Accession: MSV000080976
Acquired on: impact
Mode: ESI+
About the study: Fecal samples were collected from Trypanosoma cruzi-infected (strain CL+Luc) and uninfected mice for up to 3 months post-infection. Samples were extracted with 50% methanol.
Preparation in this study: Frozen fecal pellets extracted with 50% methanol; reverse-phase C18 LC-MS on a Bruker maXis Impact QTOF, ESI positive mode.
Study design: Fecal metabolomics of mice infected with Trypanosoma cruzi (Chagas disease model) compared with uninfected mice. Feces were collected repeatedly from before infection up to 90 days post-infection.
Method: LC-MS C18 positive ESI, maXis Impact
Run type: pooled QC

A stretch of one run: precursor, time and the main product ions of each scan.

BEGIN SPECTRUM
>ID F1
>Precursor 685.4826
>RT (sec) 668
Mass	Rel. Int.
681.9647	100
87.0502	68
117.0962	53
681.7098	47
175.1368	39
682.2178	36
233.1764	32
200.1264	31
216.9271	26
313.2061	24
670.4565	22
186.1289	19
683.4537	18
203.1337	18
671.1326	17
475.3038	17
261.1725	16
554.8867	16
158.9687	16
467.3160	16
115.0818	16
371.2399	16
389.2568	16
157.1249	15
END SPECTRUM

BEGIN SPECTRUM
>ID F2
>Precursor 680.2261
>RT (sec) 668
Mass	Rel. Int.
677.4108	100
678.4128	49
438.2866	35
555.3641	31
677.7104	30
467.3121	29
554.3771	28
677.9568	27
482.3204	26
621.4191	26
117.0955	24
496.3357	24
447.2859	23
533.3535	23
613.4081	22
583.4034	22
505.3367	22
233.1850	22
175.1371	21
313.2036	21
612.9169	21
525.3558	21
417.2466	21
389.2527	20
497.3282	19
380.2494	17
446.2890	17
87.0488	17
496.8282	17
583.8939	17
487.3260	16
409.2709	16
226.9533	16
605.4117	16
518.3441	16
453.8029	16
END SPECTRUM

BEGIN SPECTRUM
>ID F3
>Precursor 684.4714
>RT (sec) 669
Mass	Rel. Int.
681.4660	100
681.2151	100
680.9633	63
681.7147	56
681.9659	26
87.0511	13
682.2118	13
117.0957	11
175.1380	8
203.1331	5
81.0370	5
682.4658	5
233.1818	5
670.4596	4
371.2448	4
186.1281	4
447.2938	4
438.7895	4
681.8265	3
621.4157	3
682.7220	3
115.0814	3
461.2917	3
90.9817	3
583.4036	3
157.1274	3
669.9615	3
525.3464	3
END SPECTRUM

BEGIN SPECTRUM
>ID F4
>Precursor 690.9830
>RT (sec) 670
Mass	Rel. Int.
687.4727	100
687.8043	69
226.9566	37
117.0966	35
380.2490	33
554.3746	31
670.4503	27
689.4468	27
687.1347	25
438.2903	25
688.4694	24
409.2698	24
175.1395	24
606.3984	24
525.3620	23
447.2955	22
679.4627	21
688.2206	20
496.3379	20
519.3347	20
115.0827	19
641.4387	18
505.3330	17
467.8166	17
467.3152	17
583.3995	17
667.4213	17
687.9736	16
688.7321	16
671.4578	16
688.1399	15
371.2424	15
461.2902	15
554.8759	14
END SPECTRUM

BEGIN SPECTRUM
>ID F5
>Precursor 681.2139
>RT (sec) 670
Mass	Rel. Int.
681.2142	100
87.0509	14
117.0951	10
175.1378	10
678.4171	9
526.3384	8
583.4009	8
409.2747	8
496.3316	7
438.2924	7
554.3730	7
371.2460	7
438.7963	7
525.3541	7
679.4690	7
497.3260	7
467.3113	6
489.3246	6
439.2788	6
467.8178	6
623.4170	6
621.4257	5
496.8361	5
677.4075	5
613.4062	5
157.1285	5
540.3560	5
540.8510	5
612.4100	5
468.3117	5
409.7661	5
554.8786	5
641.4302	5
563.3831	4
115.0814	4
584.3925	4
END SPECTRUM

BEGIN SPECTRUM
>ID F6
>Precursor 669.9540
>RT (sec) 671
Mass	Rel. Int.
669.9504	100
666.9534	21
667.4562	21
226.9568	20
158.9691	19
666.7026	14
667.1094	13
417.2634	13
666.7732	12
666.4431	12
467.3102	9
525.3564	9
667.2075	8
554.3716	8
467.8211	8
637.4203	7
446.2929	7
380.2521	7
496.8466	6
533.8581	6
668.1317	6
431.2845	6
157.1273	6
562.3680	5
409.7740	5
459.9696	5
655.4440	5
591.3972	5
81.0369	5
665.4446	5
429.2892	5
475.3189	4
END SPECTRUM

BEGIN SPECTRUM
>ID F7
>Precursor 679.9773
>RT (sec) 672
Mass	Rel. Int.
677.4092	100
87.0500	67
117.0966	58
496.3331	46
438.2947	43
678.4143	41
467.3133	40
409.2712	37
525.3555	36
554.3718	35
583.3959	32
439.2815	32
613.4109	28
175.1390	27
584.3872	27
389.2520	27
468.3035	26
467.8089	26
115.0797	26
495.2703	25
371.2445	25
583.8925	25
563.3753	24
526.3451	24
621.4177	23
447.2910	23
99.0858	22
555.3687	22
554.8776	21
641.4368	21
402.2627	21
496.8376	21
313.2027	21
81.0375	20
489.3251	20
380.2499	20
END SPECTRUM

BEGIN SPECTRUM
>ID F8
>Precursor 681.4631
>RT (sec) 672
Mass	Rel. Int.
681.4633	100
438.2949	14
679.4617	14
175.1380	12
117.0945	12
678.4237	10
525.3560	9
380.2520	9
447.2941	9
439.2778	9
496.3336	8
505.3326	8
87.0511	8
583.8962	8
497.3264	7
371.2437	7
449.2713	7
554.3712	7
584.3918	7
409.2667	7
460.3012	7
475.3015	7
468.3081	7
496.8328	7
389.2592	7
351.2306	6
467.3062	6
381.2408	6
641.9368	6
563.3828	6
591.3850	6
526.3350	5
313.2036	5
99.0871	5
END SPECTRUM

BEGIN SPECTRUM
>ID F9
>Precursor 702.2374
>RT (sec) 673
Mass	Rel. Int.
226.9560	100
698.9542	74
699.4532	50
117.0972	46
496.3321	38
621.4254	31
698.4510	31
233.1761	30
81.0380	30
699.9631	29
583.3958	29
438.2901	28
681.7228	28
679.4624	26
467.3149	25
467.8154	24
681.4611	24
175.1384	23
158.9693	23
389.2586	22
362.9306	22
447.2952	21
653.4168	21
409.2663	20
380.2513	20
554.3781	20
612.4174	20
681.9557	20
599.3973	20
541.3486	19
99.0850	19
87.0515	19
438.7913	18
699.7229	18
409.7697	17
429.2859	17
END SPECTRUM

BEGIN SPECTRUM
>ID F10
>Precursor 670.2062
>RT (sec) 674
Mass	Rel. Int.
670.2064	100
667.4502	13
158.9703	10
533.3488	9
525.3531	9
87.0499	8
438.2895	8
117.0950	8
666.7772	7
475.3065	7
667.1093	7
591.3949	7
666.9606	7
583.3942	7
186.1249	6
666.7070	6
157.1277	6
612.4183	6
409.2680	6
226.9551	6
667.8006	6
563.3810	6
666.4567	5
496.3341	5
496.8333	5
554.8758	5
668.1092	5
388.2518	5
359.2321	4
467.8113	4
409.7741	4
166.1321	4
405.2464	4
377.2488	4
446.2877	4
447.2927	4
END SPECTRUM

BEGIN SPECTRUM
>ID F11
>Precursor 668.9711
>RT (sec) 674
Mass	Rel. Int.
226.9558	100
667.4521	86
667.1090	76
666.7036	72
666.4578	66
666.7738	65
467.3154	64
158.9696	54
666.9534	51
554.3687	48
533.3558	39
117.0964	38
591.3944	38
157.1263	37
612.9187	37
438.2915	34
90.9820	33
504.3271	32
621.4131	31
667.2200	30
415.9377	29
563.3668	29
447.2951	28
666.1996	28
564.3621	27
475.3076	27
99.0840	27
562.3763	26
496.3380	26
175.1346	25
518.3522	24
583.4020	24
233.1805	24
417.2673	23
END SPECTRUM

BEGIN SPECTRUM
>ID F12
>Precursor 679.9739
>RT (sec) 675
Mass	Rel. Int.
677.4062	100
467.3121	42
678.4127	35
584.3871	32
554.3698	30
175.1366	29
447.2943	29
677.2257	28
496.8365	26
583.3940	26
555.3677	26
410.2660	25
438.2912	24
468.3082	23
525.3527	23
526.3444	23
117.0969	23
496.3334	21
87.0502	19
505.3383	18
591.3873	17
439.2857	17
409.2716	16
533.3473	16
351.2256	15
313.2027	15
81.0379	15
613.9028	15
489.3260	15
410.7571	14
438.7898	14
380.2493	14
157.1282	14
391.2407	14
END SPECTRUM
